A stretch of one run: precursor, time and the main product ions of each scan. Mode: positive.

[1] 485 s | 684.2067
147.0621,2% | 207.0323,3% | 221.0864,4% | 267.0004,3% | 281.0477,4% | 341.0188,18% | 355.0692,11% | 400.9949,2% | 429.0861,28% | 684.2062,100%

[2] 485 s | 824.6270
264.2692,16% | 278.2849,5% | 626.6247,15% | 644.6356,45% | 662.6457,7% | 683.5911,3% | 806.6903,100%

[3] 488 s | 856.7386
59.0629,10% | 184.0728,32% | 264.2681,10% | 600.6033,12% | 618.6174,42% | 636.6342,6% | 780.6735,100% | 796.5551,4% | 798.6830,29% | 838.7094,8%

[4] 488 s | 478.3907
88.1128,100% | 125.0946,6% | 137.0986,4% | 167.9956,4% | 427.8261,5% | 443.2509,4% | 478.3932,84%

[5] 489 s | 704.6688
59.0622,14% | 184.0737,6% | 262.2511,3% | 313.2747,3% | 340.2888,3% | 341.3025,2% | 585.3199,2% | 628.6095,3% | 646.6225,2% | 704.6710,100%

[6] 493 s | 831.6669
184.0730,6% | 264.2693,5% | 265.2713,6% | 631.6229,9% | 632.6281,10% | 633.6290,19% | 649.6339,9% | 650.6353,12% | 651.6410,23% | 813.6934,100%

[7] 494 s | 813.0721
264.2672,30% | 265.2722,25% | 266.2754,9% | 620.6266,9% | 630.6179,12% | 631.6219,22% | 632.6269,100% | 634.6442,11% | 650.6406,55% | 794.6849,11%

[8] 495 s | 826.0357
262.2531,11% | 263.2540,7% | 264.2652,5% | 627.6115,4% | 627.6400,9% | 629.6260,3% | 645.6392,40% | 646.6474,5% | 766.6140,6% | 807.6912,100%

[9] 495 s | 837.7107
654.6179,52% | 778.6108,100%

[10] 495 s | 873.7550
184.0731,16% | 688.6296,5% | 815.7018,100% | 873.7534,16%

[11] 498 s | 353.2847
74.0973,100% | 75.0990,27% | 84.0786,12% | 85.0407,12% | 127.0854,57% | 270.1096,79%

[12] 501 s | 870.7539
59.0634,10% | 124.9996,3% | 184.0728,93% | 264.2686,12% | 614.6255,11% | 632.6353,45% | 650.6437,7% | 794.6891,100% | 812.6992,30% | 867.9283,13%

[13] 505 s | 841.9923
184.0724,83% | 264.2696,8% | 644.6356,27% | 658.6415,17% | 661.6688,16% | 662.6469,36% | 679.6829,21% | 782.6310,54% | 823.7153,12% | 824.6984,100%

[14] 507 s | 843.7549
184.0727,21% | 264.2685,8% | 265.2726,4% | 633.6355,5% | 644.6318,5% | 645.6385,30% | 662.6403,6% | 663.6495,37% | 681.6605,4% | 825.7034,100%

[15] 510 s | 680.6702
383.3150,19% | 407.3159,26% | 409.3312,4% | 439.2036,4% | 495.2645,21% | 551.3314,22% | 575.5037,27% | 607.3914,32% | 663.4558,100% | 680.6649,10%

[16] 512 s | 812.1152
264.2690,21% | 614.6264,12% | 631.6454,3% | 632.6357,50% | 650.6364,4% | 793.6729,3% | 794.6892,100%

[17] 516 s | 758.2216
184.0711,7% | 281.0504,15% | 341.0230,7% | 355.0689,5% | 367.3227,3% | 369.3431,3% | 415.0294,4% | 429.0873,9% | 503.1131,11% | 758.2271,100%

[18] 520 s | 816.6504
184.0729,34% | 185.0759,4% | 636.6580,4% | 654.6671,6% | 675.6291,100%

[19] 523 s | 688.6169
149.0259,5% | 150.0210,2% | 277.2115,3% | 280.1730,4% | 391.2659,5% | 392.2989,4% | 410.4355,4% | 503.3005,4% | 671.4728,4% | 688.6205,100%

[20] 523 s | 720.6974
59.0627,5% | 184.0734,6% | 342.3089,6% | 421.3283,17% | 423.3458,17% | 579.5364,44% | 601.5206,30% | 605.5500,100% | 685.5888,9% | 703.6152,28%

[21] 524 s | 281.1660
121.0284,4% | 122.0328,3% | 123.0318,3% | 149.0231,54% | 150.0251,82% | 151.0281,100% | 205.0851,3% | 206.0875,7% | 207.0909,16% | 281.1638,23%

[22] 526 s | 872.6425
124.9994,7% | 184.0725,100% | 608.4672,5% | 687.6277,7% | 869.9221,18%

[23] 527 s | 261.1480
98.9758,100% | 99.9803,47% | 140.0020,34% | 140.9958,28% | 141.0080,12% | 158.9883,13% | 158.9981,10% | 159.0302,7% | 226.1485,16%

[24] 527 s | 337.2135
59.0630,100% | 279.0983,13% | 337.2173,69%

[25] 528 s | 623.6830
88.1132,16% | 536.5770,100% | 623.6767,54%

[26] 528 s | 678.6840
264.2677,29% | 580.5516,10% | 630.6571,4% | 642.6387,5% | 643.6064,4% | 660.6646,100% | 660.7088,8% | 661.4649,8% | 661.6003,15% | 678.6788,63%

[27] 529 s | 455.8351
321.2102,100% | 354.4127,4% | 407.3159,14% | 455.8323,37%

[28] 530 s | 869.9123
184.0717,68% | 664.6346,11% | 686.6184,35% | 689.6477,17% | 764.7087,100% | 810.6105,75% | 826.5768,17% | 844.6684,17% | 866.6627,27% | 867.7156,11%

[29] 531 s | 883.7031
184.0732,10% | 711.6263,9% | 835.6185,13% | 872.7132,100% | 873.7168,9% | 883.7038,25%

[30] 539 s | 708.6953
59.0625,8% | 407.3134,8% | 409.3318,15% | 411.3491,10% | 575.5045,5% | 603.5374,18% | 632.6320,4% | 650.6670,2% | 663.4556,3% | 708.6983,100%

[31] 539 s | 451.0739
55.0542,16% | 59.0624,100% | 60.0640,11% | 60.0703,4% | 301.1373,17%

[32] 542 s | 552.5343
264.2657,4% | 284.2968,2% | 285.2973,3% | 314.3026,3% | 352.3989,2% | 394.4092,5% | 422.3980,6% | 440.4128,17% | 534.5251,4% | 552.5362,100%

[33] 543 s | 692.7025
59.0628,7% | 301.1395,20% | 302.1446,12% | 413.2657,38% | 413.4515,5% | 414.2712,47% | 577.5212,85% | 634.6389,8% | 675.4893,5% | 692.7068,100%

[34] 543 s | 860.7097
184.0728,11% | 675.6293,14% | 860.7103,100%

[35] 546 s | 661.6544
265.2489,4% | 301.1395,4% | 360.3518,8% | 383.1484,6% | 563.5524,5% | 601.6764,4% | 626.6162,100% | 643.6014,8% | 643.6552,7% | 644.5480,4%

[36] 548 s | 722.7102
59.0620,21% | 397.2694,12% | 423.3448,10% | 603.5319,10% | 607.5577,40% | 635.6476,15% | 664.6675,14% | 705.4698,25% | 705.5208,10% | 722.7158,100%

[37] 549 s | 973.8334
184.0737,6% | 872.7078,64% | 886.7307,100% | 973.8369,14%

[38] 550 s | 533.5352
109.1067,4% | 161.0310,4% | 245.2241,2% | 488.3125,5% | 497.5207,3% | 515.5129,5% | 516.3041,6% | 516.4131,8% | 533.5393,100%

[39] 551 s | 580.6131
59.0645,4% | 301.1410,100% | 302.1454,89% | 517.4628,3% | 548.5797,22% | 563.5824,6% | 580.6212,66%

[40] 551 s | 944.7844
184.0722,7% | 886.7309,100%

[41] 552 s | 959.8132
301.1390,27% | 302.1442,12% | 680.6210,46% | 681.6255,100% | 872.7052,42% | 901.7505,3%

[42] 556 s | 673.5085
358.3409,15% | 638.6161,100%

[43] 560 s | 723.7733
339.2909,15% | 340.2900,13% | 423.3830,14% | 424.3824,13% | 425.3995,10% | 426.4016,11% | 551.3300,10% | 607.3954,9% | 663.4554,31% | 688.6321,100%

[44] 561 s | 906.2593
221.0863,4% | 281.0513,2% | 295.1026,2% | 341.0161,3% | 355.0714,11% | 429.0918,14% | 717.6725,2% | 847.6567,2% | 900.7326,3% | 906.2540,100%

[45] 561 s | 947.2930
382.4377,2% | 616.4960,2% | 718.6830,2% | 887.6138,3% | 888.6864,4% | 889.7260,2% | 895.6722,2% | 922.7263,9% | 929.2011,2% | 947.2888,100%

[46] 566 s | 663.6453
327.0818,4% | 383.1394,8% | 439.2065,23% | 495.2679,77% | 551.3246,93% | 605.6542,4% | 607.3920,100% | 645.6360,3% | 663.6445,81%

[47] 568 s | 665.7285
88.1124,7% | 480.5659,7% | 496.2683,5% | 497.2708,10% | 578.6239,100% | 607.6544,8% | 609.4070,16% | 630.5229,6% | 647.6620,5% | 665.7238,36%

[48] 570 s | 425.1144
102.1261,3% | 300.3289,100% | 301.3172,16% | 301.3380,97% | 367.0945,6% | 407.2570,19%

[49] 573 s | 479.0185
88.1116,100% | 89.1153,14%

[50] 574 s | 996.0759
264.2690,6% | 480.5502,26% | 576.5698,3% | 577.5781,6% | 977.8595,100% | 996.0751,24%

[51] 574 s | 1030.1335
264.2673,3% | 480.5508,100% | 612.5931,14% | 1012.8726,22% | 1012.9127,6% | 1030.1465,19%

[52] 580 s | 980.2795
221.0886,3% | 281.0508,7% | 341.0184,3% | 355.0721,6% | 429.1010,11% | 503.1014,3% | 503.1219,4% | 894.6782,3% | 963.7510,3% | 980.2817,100%

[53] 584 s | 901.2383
184.0721,27% | 595.7703,5% | 596.7741,24% | 597.7741,16% | 598.7839,3% | 611.8770,5% | 612.8820,18% | 613.9025,7% | 715.6498,6% | 901.2341,100%

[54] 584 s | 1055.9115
264.2666,4% | 602.5880,15% | 620.5973,10% | 1020.8845,100% | 1038.8972,43% | 1055.9021,72%

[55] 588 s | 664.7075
284.2955,7% | 440.2040,6% | 495.2648,10% | 496.2707,33% | 552.3361,28% | 606.6550,62% | 608.3931,36% | 646.6147,8% | 647.6651,10% | 664.7075,100%

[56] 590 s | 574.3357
149.0227,39% | 205.0848,30% | 279.1582,100% | 574.3317,5%

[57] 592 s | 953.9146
682.5098,6% | 766.6027,15% | 792.7358,12% | 795.6071,14% | 797.6217,13% | 808.6497,8% | 848.7948,54% | 853.6695,5% | 907.7279,8% | 953.9135,100%

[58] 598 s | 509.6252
256.2997,28% | 257.3032,27% | 284.3308,24% | 285.3345,37% | 507.9651,100%

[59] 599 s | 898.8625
508.5823,100% | 599.5039,5% | 600.5088,11% | 601.5114,15% | 881.7543,10%

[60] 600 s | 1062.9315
264.2679,6% | 600.6061,6% | 618.6233,11% | 1044.9219,100% | 1062.9301,86%

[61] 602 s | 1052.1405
264.2665,6% | 508.5822,36% | 615.6292,3% | 632.6353,4% | 633.6404,7% | 1033.9221,100% | 1052.1368,31%

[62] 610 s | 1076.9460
264.2682,5% | 427.3055,2% | 614.6286,4% | 630.6196,5% | 632.6373,17% | 650.6475,3% | 1058.9384,73% | 1076.9459,100%

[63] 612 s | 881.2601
576.8002,18% | 577.8083,20% | 578.8204,15% | 579.8230,13% | 599.4795,8% | 599.5157,15% | 608.8654,11% | 609.8751,15% | 877.7275,30% | 881.2685,100%

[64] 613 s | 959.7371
872.7098,5% | 877.7293,100% | 959.7422,56%

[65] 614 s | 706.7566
59.0620,4% | 184.0721,4% | 550.5943,2% | 648.7046,46% | 689.6897,5% | 689.7178,3% | 689.7482,1% | 706.7546,100%

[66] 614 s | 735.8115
88.1114,8% | 648.7026,100% | 735.8054,54%

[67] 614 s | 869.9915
184.0661,55% | 522.5992,58% | 549.5095,30% | 565.8026,36% | 572.4889,37% | 591.6721,68% | 662.6279,39% | 684.5889,100% | 685.6069,73% | 811.6218,58%

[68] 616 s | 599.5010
263.2387,1% | 543.4849,1% | 562.6208,1% | 563.6055,2% | 563.6322,15% | 597.5958,1% | 597.6302,1% | 599.5003,100%

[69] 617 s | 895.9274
551.4984,100% | 591.8242,63% | 593.8301,85% | 609.8571,55% | 610.8754,65% | 623.5134,67% | 827.7136,91% | 830.6671,62% | 836.6216,76% | 860.7108,61%

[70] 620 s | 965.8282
59.0629,3% | 880.7485,74% | 905.7579,6% | 965.8339,100%

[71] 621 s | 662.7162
71.0923,1% | 284.2980,10% | 312.3201,1% | 326.3405,1% | 340.3579,14% | 536.6183,4% | 537.6171,9% | 558.5964,1% | 660.5957,1% | 662.7152,100%

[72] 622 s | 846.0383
184.0726,32% | 536.6048,46% | 537.5991,9% | 537.6353,30% | 573.4763,11% | 573.4982,7% | 575.4887,25% | 575.5116,20% | 661.6077,100% | 828.6944,14%

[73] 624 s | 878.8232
576.5057,25% | 577.5087,59% | 578.5179,100% | 579.5181,91% | 580.5291,58% | 581.5309,32% | 603.5233,53% | 604.5312,73% | 605.5364,62% | 861.7777,18%

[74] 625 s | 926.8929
536.6138,100% | 599.5057,6% | 601.5199,21% | 603.5362,4% | 627.5372,28% | 629.5527,27% | 909.7930,18%

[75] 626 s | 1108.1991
536.6118,92% | 1089.9796,5% | 1090.0151,3% | 1108.1925,100%

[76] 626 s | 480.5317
123.1157,4% | 338.3779,4% | 339.2921,14% | 340.3960,4% | 356.3894,100%

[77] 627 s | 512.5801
272.2935,42% | 273.2971,100% | 274.3009,54% | 301.3295,20% | 339.3815,9% | 340.3871,17% | 341.3989,15% | 342.4046,10% | 357.3978,13% | 358.3963,13%

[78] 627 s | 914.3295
608.8590,4% | 609.8677,37% | 610.8746,41% | 611.8795,33% | 612.8867,19% | 613.8903,8% | 914.3293,100%

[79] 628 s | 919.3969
612.8900,6% | 613.8940,67% | 614.8972,100% | 615.9017,10%

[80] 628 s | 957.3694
59.0629,4% | 613.8998,1% | 614.8801,1% | 614.8986,1% | 689.6649,1% | 856.7394,1% | 957.3695,100%

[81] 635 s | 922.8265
88.1123,50% | 89.1151,10% | 577.5186,7% | 603.5264,9% | 605.5615,10% | 625.5126,13% | 625.5416,11% | 644.5373,8% | 649.5152,11% | 907.7806,100%

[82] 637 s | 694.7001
323.3290,5% | 337.3489,4% | 379.3942,6% | 579.5352,100% | 676.7002,14% | 694.7082,87%

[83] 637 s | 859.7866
184.0702,3% | 265.2542,1% | 575.5172,3% | 577.5196,30% | 579.5399,4% | 603.5325,22% | 674.6132,1% | 772.8287,1% | 841.7703,2% | 859.7739,100%

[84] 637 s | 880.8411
577.5103,11% | 578.5228,38% | 579.5225,85% | 580.5280,100% | 581.5314,72% | 604.5347,12% | 605.5406,37% | 606.5469,64% | 607.5516,43% | 608.5612,7%

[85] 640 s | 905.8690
602.5224,11% | 603.5294,32% | 604.5399,67% | 605.5443,100% | 606.5493,83% | 607.5568,18% | 608.5610,14% | 888.8041,13%

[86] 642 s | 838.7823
537.4925,5% | 551.5035,23% | 565.5233,24% | 579.5428,10% | 653.5556,3% | 761.5130,7% | 773.5479,5% | 779.6094,4% | 791.5542,3% | 838.7774,100%

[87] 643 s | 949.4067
564.6496,2% | 612.8799,13% | 612.9080,3% | 613.8955,12% | 644.9432,29% | 645.9573,15% | 907.7656,1% | 907.7946,1% | 933.7997,11% | 949.4047,100%

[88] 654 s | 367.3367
88.1126,100% | 89.1155,37% | 322.3110,3% | 367.3392,17%

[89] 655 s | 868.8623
579.5382,30% | 580.5402,94% | 581.5435,100% | 590.6591,13%

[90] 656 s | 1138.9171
459.2482,6% | 502.2919,51% | 752.5567,38% | 1138.9225,100%

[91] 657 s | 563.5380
71.0846,1% | 155.0266,2% | 229.0993,3% | 283.3200,2% | 285.1696,27% | 285.3311,3% | 312.3632,3% | 313.3604,2% | 550.6516,2% | 563.5422,100%

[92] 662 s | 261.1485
54.9904,19% | 98.9755,100% | 111.0926,20% | 139.9958,15% | 141.0030,52% | 147.0858,30% | 153.1180,23% | 158.9987,36% | 160.0410,24% | 201.0610,22%

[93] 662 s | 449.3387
59.0620,60% | 414.3485,6% | 449.3441,100%

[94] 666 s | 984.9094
592.6793,13% | 593.6821,30% | 594.6818,26% | 599.5073,4% | 601.5229,6% | 685.6150,10% | 687.6290,11% | 899.8105,3% | 967.8698,6% | 984.8947,100%

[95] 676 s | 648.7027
264.2689,2% | 272.2936,1% | 338.3777,3% | 340.3961,1% | 613.6631,2% | 618.7038,2% | 630.6249,1% | 631.4381,1% | 631.6817,11% | 648.7109,100%

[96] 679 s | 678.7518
133.0845,4% | 247.2067,3% | 291.2343,7% | 535.3053,2% | 563.5332,3% | 563.5444,4% | 580.5374,13% | 643.6502,3% | 661.4494,27% | 678.7496,100%

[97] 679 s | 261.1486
88.1223,14% | 98.9761,100% | 99.9768,79% | 140.0041,17% | 142.0327,35% | 158.9975,55% | 159.0328,69% | 201.0410,42% | 201.0655,10% | 233.1556,22%

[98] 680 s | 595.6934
339.3819,3% | 356.3893,75% | 357.3926,100%

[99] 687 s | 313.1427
91.0539,86% | 105.0269,6% | 149.0221,100% | 187.0267,6% | 205.0878,33% | 239.0676,7% | 253.2107,6% | 269.0298,7% | 296.1974,6% | 313.1444,48%

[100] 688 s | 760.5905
184.0725,18% | 760.5862,100%

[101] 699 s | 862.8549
533.5332,13% | 563.5020,5% | 563.5721,11% | 591.6066,43% | 677.6344,23% | 689.6395,7% | 775.5191,8% | 802.8382,5% | 845.8618,10% | 862.8674,100%

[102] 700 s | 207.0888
65.9263,16% | 80.9480,20% | 121.9747,22% | 124.9379,32% | 149.0161,14% | 150.0211,18% | 151.0250,47% | 164.1351,13% | 165.1015,14% | 165.9646,100%

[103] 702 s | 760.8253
184.0725,45% | 760.8287,100%

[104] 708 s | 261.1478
98.9760,100% | 99.9759,29% | 140.0002,37% | 140.9986,40% | 142.0361,41% | 159.0239,39% | 159.9983,38% | 160.0407,30% | 201.0648,36% | 242.9672,38%

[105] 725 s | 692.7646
300.3255,4% | 301.1412,9% | 302.1445,6% | 328.3572,75% | 370.4036,7% | 413.2667,20% | 414.2698,30% | 538.5922,4% | 577.5191,18% | 692.7637,100%

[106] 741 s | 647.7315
291.1147,1% | 340.3937,3% | 341.3982,3% | 347.1728,2% | 441.2933,3% | 647.7273,100%

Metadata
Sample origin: Mus musculus
Sample: material: dorsal root ganglia; treatment: high-fat diet plus streptozotocin, diet reversed to control; time: 24 weeks of age; strain: C57BL/6
Dataset: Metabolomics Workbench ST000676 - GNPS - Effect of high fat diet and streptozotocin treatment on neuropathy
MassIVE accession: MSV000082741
